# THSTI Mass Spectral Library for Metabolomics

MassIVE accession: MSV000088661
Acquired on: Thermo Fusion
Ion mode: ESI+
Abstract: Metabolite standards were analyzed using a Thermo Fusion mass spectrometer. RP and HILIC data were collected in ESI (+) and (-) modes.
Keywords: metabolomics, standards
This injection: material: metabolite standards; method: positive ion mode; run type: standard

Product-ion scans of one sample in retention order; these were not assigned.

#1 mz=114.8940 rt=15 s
72.0807 [100] 79.0540 [68] 96.0805 [45] 114.8933 [32] 69.0697 [29]

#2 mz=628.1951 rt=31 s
355.0688 [100] 285.0088 [68] 371.0998 [58] 223.0630 [51] 299.0608 [47] 225.0423 [34] 73.0468 [32] 359.0267 [30] 91.0572 [29] 429.0877 [22] 112.8956 [13] 281.0504 [12] 297.0818 [12] 167.0550 [10]

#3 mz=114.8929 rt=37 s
79.0540 [100] 72.0807 [78] 69.0697 [57] 96.0805 [52] 97.0646 [36] 63.8954 [34]

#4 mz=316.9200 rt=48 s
136.9398 [100] 160.9009 [13] 137.0904 [7] 136.9646 [7] 275.8716 [6]

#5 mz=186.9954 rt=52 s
104.9921 [100] 173.4794 [15] 173.4717 [10] 112.8953 [10] 173.7303 [7] 64.4037 [6] 67.4409 [6] 175.9061 [6] 51.2234 [6] 129.5419 [6] 62.7901 [6] 57.2255 [6] 50.7339 [6] 55.2482 [5]

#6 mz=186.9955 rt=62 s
104.9920 [100] 88.0212 [7] 112.8959 [7] 162.9190 [6]

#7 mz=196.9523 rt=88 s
180.0262 [100] 155.0423 [45] 138.0156 [6] 148.8088 [3] 148.8169 [3] 148.8256 [2] 70.8790 [2]

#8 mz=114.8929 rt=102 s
72.0807 [100] 79.0542 [90] 96.0807 [50] 69.0699 [38] 97.0647 [35] 53.9997 [29]

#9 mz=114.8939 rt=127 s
96.0806 [100] 79.0540 [92] 72.0806 [86] 97.0644 [30] 51.0709 [30]

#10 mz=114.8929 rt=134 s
79.0540 [100] 70.0648 [88] 72.0806 [67] 96.0807 [62] 69.0696 [30] 78.9356 [29] 73.8944 [29] 75.9746 [28] 74.0965 [27]

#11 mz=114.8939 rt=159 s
79.0539 [100] 96.0805 [78] 72.0805 [75] 69.0698 [28] 97.0644 [27]

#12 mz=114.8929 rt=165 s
79.0541 [100] 72.0806 [83] 96.0807 [59] 69.0697 [41] 74.0599 [28]

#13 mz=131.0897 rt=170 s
85.0841 [100] 84.0807 [24] 131.0894 [23] 87.0915 [2]

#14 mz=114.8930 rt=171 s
79.0541 [100] 96.0805 [89] 72.0806 [84] 69.0697 [34] 74.0963 [27] 95.0489 [27] 85.0947 [26] 80.9654 [25]

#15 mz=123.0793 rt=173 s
80.0495 [100] 96.0444 [32] 82.0525 [12] 64.9464 [6]

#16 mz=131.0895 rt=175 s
85.0841 [100] 84.0807 [22] 131.0893 [20]

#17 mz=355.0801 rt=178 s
96.9217 [100] 190.0237 [38] 260.8954 [4] 310.3519 [4] 58.0533 [4] 284.9476 [4] 320.3667 [4]

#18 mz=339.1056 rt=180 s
174.0497 [100] 80.9478 [33] 112.8955 [4] 139.1710 [4] 302.0795 [4] 307.9207 [4] 242.8709 [4] 195.1565 [4] 137.1608 [3] 143.9246 [3] 101.0848 [3] 147.1387 [3] 95.0151 [3]

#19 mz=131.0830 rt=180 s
85.0840 [100] 84.0807 [26]

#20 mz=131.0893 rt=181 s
85.0840 [100] 84.0807 [24] 131.0892 [21]

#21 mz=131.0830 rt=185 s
85.0841 [100] 84.0807 [24]

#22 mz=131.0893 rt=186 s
85.0840 [100] 84.0807 [23] 131.0893 [22]

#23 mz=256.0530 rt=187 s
174.0497 [100] 112.8957 [8] 96.9220 [7] 107.1024 [6]

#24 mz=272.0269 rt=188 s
190.0233 [100] 174.0497 [13] 112.8957 [12] 109.8420 [5] 61.9140 [5]

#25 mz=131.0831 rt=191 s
85.0840 [100] 84.0807 [22]

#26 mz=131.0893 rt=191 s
85.0840 [100] 84.0807 [23] 131.0893 [20]

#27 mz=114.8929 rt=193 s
79.0540 [100] 96.0805 [92] 72.0806 [79] 69.0698 [39] 55.0620 [28] 73.0467 [26]

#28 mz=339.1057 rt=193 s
174.0497 [100] 80.9477 [32] 112.8955 [7] 148.8162 [6] 148.8277 [6] 204.9003 [6] 335.0739 [5] 183.0049 [5] 85.0959 [5] 249.2181 [5]

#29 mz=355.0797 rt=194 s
96.9217 [100] 190.0235 [43] 55.9012 [7] 112.8954 [7] 113.0748 [6] 319.2602 [6] 115.1475 [5] 99.1341 [5] 65.0172 [5]

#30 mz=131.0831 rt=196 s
85.0840 [100] 84.0807 [26]

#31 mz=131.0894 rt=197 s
85.0840 [100] 84.0807 [24] 131.0893 [20]

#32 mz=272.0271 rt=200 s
190.0236 [100] 112.8953 [13] 174.0495 [12] 139.9147 [7] 198.2234 [7] 82.0384 [6] 205.9707 [5] 81.9496 [5]

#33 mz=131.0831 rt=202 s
85.0840 [100] 84.0807 [24]

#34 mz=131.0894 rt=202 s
85.0841 [100] 84.0807 [24] 131.0893 [20]

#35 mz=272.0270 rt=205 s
190.0236 [100] 174.0496 [10] 112.8956 [8] 80.9705 [5] 249.7172 [5] 119.9544 [5] 167.1448 [5]

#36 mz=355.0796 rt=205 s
96.9217 [100] 190.0237 [38] 94.0828 [4] 232.2905 [4] 100.1043 [4] 68.0446 [3]

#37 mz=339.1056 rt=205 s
174.0497 [100] 80.9478 [45] 112.8957 [4] 138.9394 [3] 106.9877 [3]

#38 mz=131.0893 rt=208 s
85.0840 [100] 84.0807 [23] 131.0893 [20]

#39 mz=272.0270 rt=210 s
190.0237 [100] 112.8955 [20] 174.0497 [10] 235.9342 [7] 65.9039 [6] 52.9441 [5]

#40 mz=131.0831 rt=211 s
85.0841 [100] 84.0807 [23]

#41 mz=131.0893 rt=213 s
85.0841 [100] 84.0807 [26] 131.0893 [19]

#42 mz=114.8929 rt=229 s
79.0540 [100] 72.0806 [89] 96.0807 [65] 69.0697 [45] 73.0643 [27]

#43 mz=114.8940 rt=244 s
72.0806 [100] 79.0540 [98] 96.0807 [82] 69.0697 [56] 97.0646 [33] 74.0598 [32] 79.9091 [26]

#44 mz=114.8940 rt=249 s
79.0541 [100] 96.0806 [97] 72.0806 [88] 69.0697 [62] 97.0648 [35] 55.0836 [31]

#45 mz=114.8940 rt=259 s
72.0806 [100] 96.0805 [79] 69.0698 [67] 79.0541 [56] 100.0525 [32] 68.0079 [28] 99.0161 [27]

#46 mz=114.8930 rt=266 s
79.0540 [100] 72.0806 [93] 96.0806 [77] 69.0696 [77] 114.8926 [37] 56.9469 [26] 101.0836 [25]

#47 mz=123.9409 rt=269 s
80.0495 [100] 83.0602 [82] 96.0442 [41] 82.0524 [27] 78.0338 [25]

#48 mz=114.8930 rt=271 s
79.0541 [100] 72.0805 [92] 96.0806 [68] 69.0697 [67] 97.0642 [36]

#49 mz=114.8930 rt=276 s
72.0806 [100] 79.0540 [98] 96.0806 [42] 69.0698 [41] 77.9193 [27]

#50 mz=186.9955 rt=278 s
104.9923 [100] 130.1589 [7] 110.0725 [6] 55.0429 [5] 144.1392 [5] 51.0775 [5] 108.9039 [5]

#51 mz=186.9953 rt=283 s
104.9921 [100] 52.0165 [6] 143.0368 [5] 162.9596 [5] 72.1066 [5] 67.0676 [5] 96.8847 [5]

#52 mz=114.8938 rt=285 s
79.0541 [100] 72.0806 [97] 96.0806 [58] 69.0697 [40] 95.0492 [39] 114.8923 [36] 74.0600 [32] 76.9527 [30] 97.0648 [28] 56.9256 [28]

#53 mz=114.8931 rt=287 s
79.0540 [100] 72.0805 [84] 96.0804 [61] 69.0698 [44] 74.0597 [34] 97.0646 [30]

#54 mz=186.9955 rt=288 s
104.9921 [100] 130.1585 [6] 112.8952 [5] 59.0801 [4]

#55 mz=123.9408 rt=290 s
83.0601 [100] 80.0493 [90] 96.0441 [64] 77.0847 [33]

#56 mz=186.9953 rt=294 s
104.9921 [100] 76.9530 [5] 177.1632 [4] 82.0338 [4]

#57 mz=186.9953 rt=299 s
104.9921 [100] 173.4722 [15] 173.4817 [13] 119.5266 [5] 91.3417 [4] 142.2238 [4] 77.6687 [4] 64.6590 [4] 65.8241 [4] 94.4592 [4]

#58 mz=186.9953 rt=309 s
104.9922 [100] 112.8954 [8] 91.9311 [5]

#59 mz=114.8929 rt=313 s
79.0540 [100] 96.0805 [87] 72.0806 [86] 69.0698 [48] 80.0330 [33] 99.9585 [29]

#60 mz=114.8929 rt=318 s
72.0806 [100] 79.0540 [71] 96.0806 [53] 69.0697 [37]

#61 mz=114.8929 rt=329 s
72.0806 [100] 79.0540 [99] 96.0805 [69] 69.0697 [44] 113.0096 [31] 87.0308 [28] 73.9581 [26]

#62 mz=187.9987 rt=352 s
104.9922 [100] 105.9955 [89] 144.1084 [4] 99.9208 [3]

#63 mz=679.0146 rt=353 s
268.9976 [100] 186.9949 [77] 104.9922 [64] 433.0034 [39] 128.9532 [21] 292.9591 [8] 515.0067 [8] 351.0006 [7] 144.9269 [2] 659.0341 [2] 331.9034 [2]

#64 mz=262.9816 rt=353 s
104.9921 [100] 98.9187 [25] 180.9780 [19] 198.9882 [13] 144.9268 [7] 80.9764 [6] 82.8897 [5] 142.0985 [5] 106.8911 [5]

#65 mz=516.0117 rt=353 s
104.9921 [100] 186.9948 [72] 268.9976 [67] 270.0011 [65] 128.9532 [45] 187.9984 [31] 105.9954 [21] 292.9582 [12] 144.9270 [11] 415.2403 [5] 348.8435 [5] 337.2950 [4] 332.2775 [4]

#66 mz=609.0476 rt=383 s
446.9927 [100] 81.0334 [42] 302.9396 [29] 367.0263 [18] 204.9031 [17] 124.9372 [14] 349.0169 [13] 240.9845 [9] 609.0461 [9] 222.9738 [8] 142.9479 [7] 320.9505 [5] 196.9579 [4] 200.9915 [3]

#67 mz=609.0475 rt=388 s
446.9930 [100] 81.0335 [53] 302.9397 [36] 204.9031 [20] 367.0268 [18] 124.9372 [15] 240.9844 [14] 349.0153 [14] 609.0471 [8] 196.9582 [8] 222.9736 [8] 320.9507 [7] 144.9270 [6] 160.9006 [5]

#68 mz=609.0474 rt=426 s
446.9927 [100] 81.0334 [39] 302.9397 [22] 204.9028 [17] 124.9372 [15] 240.9844 [15] 367.0268 [14] 349.0172 [13] 160.9005 [9] 320.9507 [8] 609.0436 [7] 144.9269 [7] 559.4001 [6] 108.9032 [6]

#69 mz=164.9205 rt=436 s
119.0188 [100] 142.0346 [52] 101.0081 [32] 137.0291 [14] 164.9204 [10] 160.0450 [10] 82.9977 [8] 124.0236 [5]

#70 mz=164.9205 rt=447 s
119.0188 [100] 142.0347 [51] 101.0083 [42] 137.0289 [14] 124.0243 [7] 160.0450 [7] 159.0170 [5] 107.0600 [5] 154.9395 [5] 145.0105 [4] 105.9189 [4]

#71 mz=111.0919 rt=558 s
111.0916 [100] 70.0651 [26]

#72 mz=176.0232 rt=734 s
118.0861 [100] 173.4739 [16] 98.9751 [11] 95.7938 [7] 173.4820 [7] 163.2824 [7] 79.2929 [6] 152.5958 [6] 50.3954 [6] 131.3263 [6] 160.1681 [6] 59.8260 [5]

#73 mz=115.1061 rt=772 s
72.0807 [100] 115.1056 [11] 98.0963 [10]

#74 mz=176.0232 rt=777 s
118.0861 [100] 98.9752 [10] 111.9714 [6] 67.8933 [6] 79.9010 [6]

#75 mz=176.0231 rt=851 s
118.0860 [100] 98.9751 [23] 116.9855 [18] 110.1294 [7] 71.9218 [6]

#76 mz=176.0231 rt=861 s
118.0861 [100] 98.9751 [23] 116.9856 [15] 103.9103 [7] 135.8469 [6] 83.9587 [6]

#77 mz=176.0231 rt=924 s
118.0860 [100] 98.9753 [46] 116.9857 [31] 108.8462 [8] 131.0006 [7] 105.1194 [6] 51.0211 [6]

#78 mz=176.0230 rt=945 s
118.0860 [100] 98.9752 [35] 116.9858 [35] 117.0742 [6] 90.1175 [6] 110.1337 [5]

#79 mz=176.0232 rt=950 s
118.0859 [100] 98.9752 [43] 116.9856 [34] 134.9958 [9] 126.1511 [8] 54.0038 [7] 140.8447 [7] 85.9248 [6] 73.9734 [6] 78.1090 [6]

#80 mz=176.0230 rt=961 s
118.0861 [100] 98.9751 [46] 116.9856 [20] 134.9959 [6] 51.0489 [5] 60.8889 [5] 71.9353 [5]
